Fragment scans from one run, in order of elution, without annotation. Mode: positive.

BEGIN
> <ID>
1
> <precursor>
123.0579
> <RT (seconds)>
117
mz,Height
78.038,84
80.053,722
81.057,47
96.044,259
123.058,999
END

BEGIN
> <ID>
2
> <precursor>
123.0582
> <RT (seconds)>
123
mz,Height
78.036,34
80.053,602
95.089,56
96.049,141
106.034,53
123.058,999
END

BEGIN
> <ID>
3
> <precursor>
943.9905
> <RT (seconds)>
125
mz,Height
270.845,150
425.782,128
459.684,88
501.838,110
504.890,163
564.783,185
584.446,114
590.793,110
605.823,167
671.947,97
696.054,106
706.350,145
711.427,92
868.510,84
874.555,70
932.701,53
943.998,999
END

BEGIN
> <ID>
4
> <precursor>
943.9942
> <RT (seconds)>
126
mz,Height
114.970,160
128.992,67
130.070,97
189.016,55
421.805,55
536.843,105
575.958,93
582.985,118
610.614,143
616.483,89
620.824,114
659.903,156
772.603,80
940.077,63
943.992,999
END

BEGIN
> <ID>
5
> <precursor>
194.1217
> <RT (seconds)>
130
mz,Height
79.057,91
105.044,100
107.050,387
118.945,163
126.095,158
131.006,53
134.944,129
135.047,999
136.076,96
137.059,172
139.975,182
149.007,182
156.981,124
160.028,167
162.012,158
163.035,143
172.955,143
194.122,454
END

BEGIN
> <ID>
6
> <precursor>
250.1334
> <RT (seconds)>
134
mz,Height
81.072,88
84.084,137
86.102,102
92.056,91
93.072,102
94.054,107
104.113,110
110.072,110
111.015,139
115.010,88
118.032,88
119.040,281
121.036,112
131.090,190
136.064,908
137.049,999
146.102,99
174.077,112
175.120,88
195.969,91
204.138,137
250.132,691
END

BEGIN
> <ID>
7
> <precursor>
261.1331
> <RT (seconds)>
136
mz,Height
75.025,117
81.074,88
82.068,117
84.048,144
84.088,141
85.044,88
94.075,133
97.078,80
112.081,104
115.076,101
120.032,85
129.106,159
151.077,82
160.069,101
164.960,117
176.038,82
186.052,101
203.024,88
211.152,120
221.080,96
243.047,93
261.135,999
END

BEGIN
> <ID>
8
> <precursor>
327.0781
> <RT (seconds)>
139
mz,Height
83.066,103
91.058,62
106.055,87
107.062,65
108.071,385
109.078,74
124.051,57
134.051,999
136.090,101
149.075,76
170.074,58
175.079,182
184.089,442
200.076,118
210.070,123
215.092,80
228.077,170
247.123,585
248.124,182
255.089,454
273.104,103
327.082,64
END

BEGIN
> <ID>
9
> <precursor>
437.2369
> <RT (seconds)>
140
mz,Height
79.057,183
81.037,189
84.085,338
86.099,481
93.075,180
95.055,155
98.986,314
105.051,222
110.070,335
115.091,131
125.006,469
125.069,161
129.108,174
136.072,268
139.074,280
146.982,128
151.095,171
184.075,999
190.200,128
202.163,125
211.148,171
287.145,128
END

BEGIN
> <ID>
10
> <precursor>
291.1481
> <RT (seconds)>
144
mz,Height
95.088,36
110.040,105
119.039,98
136.064,438
137.049,999
191.112,32
273.134,39
291.147,105
END

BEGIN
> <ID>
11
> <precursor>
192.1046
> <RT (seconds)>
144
mz,Height
79.025,64
79.057,69
81.033,131
81.074,76
107.074,159
108.083,240
110.050,62
119.079,56
127.014,90
129.068,55
131.085,62
132.072,51
134.059,124
135.047,139
136.053,67
136.089,95
148.083,58
149.086,180
151.097,72
173.008,64
181.077,58
192.103,999
END

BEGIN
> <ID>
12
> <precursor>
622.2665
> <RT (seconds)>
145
mz,Height
79.057,148
81.074,151
83.052,213
84.084,395
86.099,839
87.059,158
91.058,232
95.050,135
97.066,132
98.988,185
104.108,179
105.074,176
109.069,162
111.085,145
117.071,145
120.085,152
128.064,176
129.072,154
147.085,135
171.079,237
184.076,999
291.128,145
END

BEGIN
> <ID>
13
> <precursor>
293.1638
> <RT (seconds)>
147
mz,Height
81.073,79
85.049,47
91.056,146
95.088,44
105.048,68
105.072,67
110.036,55
115.056,51
120.044,55
123.080,71
136.015,100
136.065,121
137.049,999
138.055,76
149.123,46
153.042,77
156.083,46
161.100,48
163.117,54
173.104,48
176.065,48
234.121,46
END

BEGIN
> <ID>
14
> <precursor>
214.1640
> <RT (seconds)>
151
mz,Height
75.029,122
79.024,999
85.067,126
87.028,155
91.060,126
95.069,151
97.037,168
105.044,92
107.064,160
109.066,160
114.087,185
117.026,206
132.967,97
167.067,130
172.126,147
173.142,122
204.106,180
END

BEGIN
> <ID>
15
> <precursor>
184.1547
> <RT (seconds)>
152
mz,Height
78.914,63
79.056,235
85.067,354
95.014,175
108.045,63
113.969,119
116.964,149
123.081,142
124.088,265
125.004,261
127.097,71
145.058,164
153.107,112
156.140,999
157.020,101
167.092,227
184.155,205
END

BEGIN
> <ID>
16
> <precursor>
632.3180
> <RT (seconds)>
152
mz,Height
81.074,31
86.099,318
104.109,188
125.002,275
184.076,999
185.081,65
256.099,31
632.318,35
END

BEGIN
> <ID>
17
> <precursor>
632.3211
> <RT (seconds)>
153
mz,Height
86.099,336
104.110,304
125.002,228
184.075,999
185.080,54
256.096,40
END

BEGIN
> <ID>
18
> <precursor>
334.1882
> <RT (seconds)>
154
mz,Height
79.057,171
81.073,111
83.052,138
85.031,86
94.043,194
94.077,83
95.088,196
105.051,90
105.072,90
110.037,181
117.067,83
119.038,88
123.083,196
125.002,131
136.063,238
137.048,999
141.070,113
229.084,123
237.150,83
317.214,135
332.181,98
332.216,150
END

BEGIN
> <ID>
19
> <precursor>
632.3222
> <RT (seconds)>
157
mz,Height
83.052,33
85.031,37
86.100,359
98.986,38
104.111,171
123.083,68
125.002,264
143.012,56
159.120,33
184.076,999
185.080,69
186.082,35
240.104,31
256.096,45
342.131,41
629.355,31
632.323,74
END

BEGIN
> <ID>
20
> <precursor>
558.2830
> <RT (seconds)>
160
mz,Height
79.058,952
81.073,550
84.084,279
86.100,510
91.057,999
93.072,503
95.054,210
95.089,209
98.988,394
104.110,236
105.047,350
105.073,718
115.056,283
117.072,635
119.088,317
125.003,359
129.073,490
131.088,282
143.088,397
145.103,201
184.076,878
383.259,419
END

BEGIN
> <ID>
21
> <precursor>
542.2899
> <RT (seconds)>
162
mz,Height
79.057,454
81.073,632
91.058,999
93.074,484
95.050,343
95.090,367
98.988,730
105.047,400
105.073,447
107.088,518
117.073,559
119.087,521
125.004,575
129.072,605
141.074,666
142.078,380
143.087,763
169.103,353
184.075,750
383.260,726
524.273,447
540.286,454
END

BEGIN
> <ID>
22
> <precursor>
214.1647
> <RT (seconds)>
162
mz,Height
75.029,132
77.045,106
79.025,999
81.004,48
81.030,71
82.993,75
84.962,54
95.018,140
97.036,70
99.063,87
104.068,52
105.038,62
106.053,60
113.028,46
116.960,54
117.078,199
118.078,56
128.106,78
135.083,54
137.096,103
147.088,54
191.150,164
END

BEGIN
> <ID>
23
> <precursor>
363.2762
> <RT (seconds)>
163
mz,Height
79.059,75
83.089,56
84.082,52
93.040,114
95.052,55
105.075,65
111.046,87
121.014,112
121.103,64
137.012,414
138.012,68
139.006,92
139.028,107
153.005,267
155.020,513
157.002,169
171.017,999
172.013,83
173.019,115
189.027,55
317.220,51
363.274,163
END

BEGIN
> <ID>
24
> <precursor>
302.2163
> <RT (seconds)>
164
mz,Height
79.057,195
80.057,192
81.073,999
81.922,96
83.053,108
83.090,131
91.056,270
93.072,321
95.052,119
95.088,438
97.070,131
101.060,144
105.072,94
109.102,229
121.106,128
123.081,215
128.061,108
132.085,96
146.112,195
155.089,137
189.168,156
211.167,94
END

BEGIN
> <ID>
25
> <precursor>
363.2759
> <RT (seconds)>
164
mz,Height
79.057,48
81.072,61
91.059,59
93.040,87
95.051,58
119.002,52
121.018,207
137.010,161
138.989,47
139.028,88
153.007,308
155.021,354
157.000,136
161.136,50
171.017,999
172.016,123
173.010,124
184.081,92
189.030,61
251.152,67
277.144,48
363.275,76
END

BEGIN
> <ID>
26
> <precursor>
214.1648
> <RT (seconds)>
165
mz,Height
77.008,50
77.044,71
79.025,999
89.044,49
93.039,68
95.018,106
95.090,44
96.086,43
97.034,82
98.045,51
103.062,40
107.056,40
115.057,45
117.076,316
131.088,60
143.093,57
155.130,116
173.132,49
191.147,103
195.111,42
209.159,57
214.167,72
END

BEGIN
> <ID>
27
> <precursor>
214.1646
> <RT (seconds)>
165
mz,Height
77.009,213
77.045,95
79.023,999
80.025,52
81.007,71
83.088,93
93.040,86
95.020,174
96.998,52
99.067,127
105.046,46
107.063,56
116.061,49
135.089,49
149.101,65
153.068,46
155.128,98
165.074,47
169.105,78
173.143,61
191.150,201
192.151,49
END

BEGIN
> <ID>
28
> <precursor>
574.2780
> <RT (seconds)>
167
mz,Height
78.050,258
79.058,700
81.038,253
84.083,230
85.031,210
86.099,309
91.057,404
93.073,488
95.050,243
105.049,304
105.074,353
107.088,186
115.059,189
116.048,455
117.070,304
119.088,268
123.085,370
125.003,261
131.088,299
137.094,199
145.105,179
184.076,999
END

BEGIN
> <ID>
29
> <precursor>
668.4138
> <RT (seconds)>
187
mz,Height
86.099,259
104.110,37
125.003,280
184.076,999
185.080,63
618.381,31
END

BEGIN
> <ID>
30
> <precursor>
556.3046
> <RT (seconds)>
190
mz,Height
79.057,542
81.037,93
81.072,444
86.100,124
91.058,754
93.073,497
95.052,172
95.088,396
98.986,77
105.047,175
105.073,158
107.089,224
117.073,207
119.088,158
129.073,89
131.089,90
159.119,94
184.077,218
413.270,205
415.288,999
416.290,302
556.310,126
END

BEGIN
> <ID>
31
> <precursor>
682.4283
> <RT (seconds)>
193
mz,Height
86.100,293
98.988,34
125.003,267
184.076,999
185.078,67
END

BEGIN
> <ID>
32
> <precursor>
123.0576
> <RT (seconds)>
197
mz,Height
78.043,77
79.055,120
80.052,999
96.047,174
123.057,859
END

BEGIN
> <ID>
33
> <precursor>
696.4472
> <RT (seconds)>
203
mz,Height
86.100,256
125.003,207
184.076,999
185.079,66
646.410,32
END

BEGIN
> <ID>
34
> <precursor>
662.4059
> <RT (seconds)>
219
mz,Height
79.058,39
86.100,336
91.058,36
98.987,35
104.111,31
125.003,249
135.083,55
184.076,999
185.078,68
521.383,73
660.422,43
662.403,38
END

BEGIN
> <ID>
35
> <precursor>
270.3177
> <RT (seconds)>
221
mz,Height
81.074,77
83.094,118
95.092,121
105.068,93
109.103,74
111.119,74
117.090,43
125.100,80
219.216,96
230.972,84
268.263,90
270.320,999
END

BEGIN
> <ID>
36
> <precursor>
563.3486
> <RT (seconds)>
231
mz,Height
79.059,61
81.073,86
83.090,62
85.031,98
86.099,295
98.987,62
104.108,195
105.070,46
109.104,50
120.053,34
125.002,343
129.042,33
129.076,33
181.025,39
184.076,690
184.141,39
425.326,153
433.288,116
461.274,43
489.292,36
545.337,60
563.351,999
END

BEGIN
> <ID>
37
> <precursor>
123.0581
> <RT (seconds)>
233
mz,Height
78.035,74
80.053,536
96.046,171
106.033,54
123.058,999
END

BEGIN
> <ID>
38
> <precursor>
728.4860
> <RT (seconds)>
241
mz,Height
86.099,356
104.110,32
125.002,217
184.076,999
185.080,61
728.488,43
END

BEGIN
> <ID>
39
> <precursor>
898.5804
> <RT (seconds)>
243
mz,Height
86.100,179
125.003,139
184.076,999
185.079,53
END

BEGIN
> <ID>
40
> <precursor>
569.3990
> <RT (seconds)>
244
mz,Height
78.040,182
79.056,87
81.072,96
85.067,55
86.099,413
95.088,188
98.987,56
102.039,108
109.104,57
120.048,69
125.001,246
132.051,71
149.077,258
184.076,999
185.079,52
261.128,62
362.308,93
425.336,113
439.335,250
551.391,196
552.393,81
566.372,64
END

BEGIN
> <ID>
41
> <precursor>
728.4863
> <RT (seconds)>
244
mz,Height
86.099,246
98.987,35
104.110,31
125.002,196
184.076,999
185.079,52
728.485,31
END

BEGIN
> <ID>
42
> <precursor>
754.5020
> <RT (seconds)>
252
mz,Height
86.100,219
125.002,183
184.076,999
185.078,46
754.500,38
END

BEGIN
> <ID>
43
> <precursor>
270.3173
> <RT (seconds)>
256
mz,Height
85.104,212
86.061,97
100.077,123
125.064,100
149.948,100
250.247,48
270.319,999
END

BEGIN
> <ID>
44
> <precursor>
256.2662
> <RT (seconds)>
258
mz,Height
83.087,128
84.083,70
89.063,53
98.990,101
137.098,73
197.154,64
256.267,999
END

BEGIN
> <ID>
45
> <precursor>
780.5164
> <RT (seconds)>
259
mz,Height
86.099,232
125.002,178
184.076,999
185.078,49
END

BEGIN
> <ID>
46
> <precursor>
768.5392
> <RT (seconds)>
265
mz,Height
86.100,232
91.058,36
125.002,198
184.076,999
185.079,46
627.534,50
END

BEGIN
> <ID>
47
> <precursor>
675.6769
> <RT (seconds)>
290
mz,Height
81.073,190
83.089,453
85.105,97
86.099,192
93.073,104
95.088,150
97.068,110
97.104,199
100.078,118
107.089,69
111.083,115
114.094,97
121.104,117
125.002,137
125.099,85
128.111,73
135.120,76
184.076,661
303.307,117
321.317,242
338.344,999
339.346,248
END

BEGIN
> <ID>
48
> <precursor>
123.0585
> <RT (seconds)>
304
mz,Height
80.054,999
81.056,97
83.066,42
96.049,91
123.057,555
END

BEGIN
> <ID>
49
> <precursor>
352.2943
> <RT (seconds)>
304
mz,Height
79.058,61
80.053,47
81.059,43
81.071,42
82.065,209
83.075,42
86.100,753
91.058,47
93.071,51
95.073,78
96.085,113
98.986,276
104.110,96
124.930,41
125.003,999
126.005,56
127.010,37
143.013,137
184.077,419
264.272,283
265.276,54
END

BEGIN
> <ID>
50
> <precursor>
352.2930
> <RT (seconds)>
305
mz,Height
77.043,34
80.051,52
81.061,202
82.068,538
83.088,40
86.099,953
91.058,83
93.072,50
94.068,61
95.079,83
96.084,64
98.986,567
104.111,148
107.091,47
121.096,37
125.003,999
125.032,40
184.074,506
185.074,35
264.272,207
309.348,47
END

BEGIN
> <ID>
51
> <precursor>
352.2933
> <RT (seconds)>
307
mz,Height
79.057,102
80.059,37
81.072,53
82.068,430
84.093,43
86.099,919
93.075,41
94.073,38
95.075,37
97.073,39
98.987,532
104.112,65
108.082,66
125.003,999
126.006,66
138.094,41
152.147,46
184.077,477
185.075,81
186.081,74
264.271,191
265.275,85
END

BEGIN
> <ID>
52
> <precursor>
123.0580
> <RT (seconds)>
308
mz,Height
79.056,104
80.052,964
81.056,142
83.065,45
84.057,93
123.057,999
END

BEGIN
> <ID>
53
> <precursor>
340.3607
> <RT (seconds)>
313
mz,Height
81.064,50
100.080,221
125.002,135
184.075,74
256.258,65
340.361,999
END

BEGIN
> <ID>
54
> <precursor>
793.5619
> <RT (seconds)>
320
mz,Height
79.057,58
81.073,89
86.100,216
91.057,88
93.073,34
95.089,60
105.073,43
119.089,42
125.003,172
184.076,999
185.079,94
648.508,110
649.513,71
END

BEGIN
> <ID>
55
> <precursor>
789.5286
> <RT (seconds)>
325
mz,Height
79.057,42
81.073,46
86.100,200
91.057,44
93.073,45
95.090,43
125.003,188
184.076,999
185.081,82
186.081,31
647.507,87
648.509,44
649.519,31
END

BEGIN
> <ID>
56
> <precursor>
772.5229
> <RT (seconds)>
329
mz,Height
79.058,117
81.073,105
86.100,287
91.057,149
93.073,146
95.087,55
97.067,37
98.987,41
105.046,62
105.073,53
107.090,56
117.071,58
119.089,48
125.002,175
133.104,42
145.105,52
184.075,999
185.078,96
385.276,201
386.277,63
770.557,56
772.526,51
END

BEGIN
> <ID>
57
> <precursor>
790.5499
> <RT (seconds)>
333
mz,Height
86.099,277
125.002,172
184.076,999
185.079,71
649.523,53
END

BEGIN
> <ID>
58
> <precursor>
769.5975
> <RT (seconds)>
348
mz,Height
86.100,218
125.003,179
184.076,999
185.079,56
625.515,41
766.572,32
END

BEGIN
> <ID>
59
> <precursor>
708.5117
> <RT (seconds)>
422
mz,Height
91.057,95
147.119,103
184.076,252
251.049,557
307.109,147
327.079,891
328.084,190
383.138,683
384.143,210
439.204,999
440.203,182
495.266,949
496.270,192
497.266,76
551.327,405
552.328,214
607.392,762
608.396,337
609.399,125
663.451,429
664.455,261
708.503,180
END

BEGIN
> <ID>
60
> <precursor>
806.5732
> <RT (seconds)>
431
mz,Height
86.100,224
104.111,32
125.002,160
184.076,999
185.081,62
END

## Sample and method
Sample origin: Mus musculus
Mass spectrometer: maXis
Study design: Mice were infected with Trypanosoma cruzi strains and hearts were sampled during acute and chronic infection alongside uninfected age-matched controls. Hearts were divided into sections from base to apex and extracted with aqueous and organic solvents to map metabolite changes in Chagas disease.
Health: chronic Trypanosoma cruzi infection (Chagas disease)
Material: heart tissue
Data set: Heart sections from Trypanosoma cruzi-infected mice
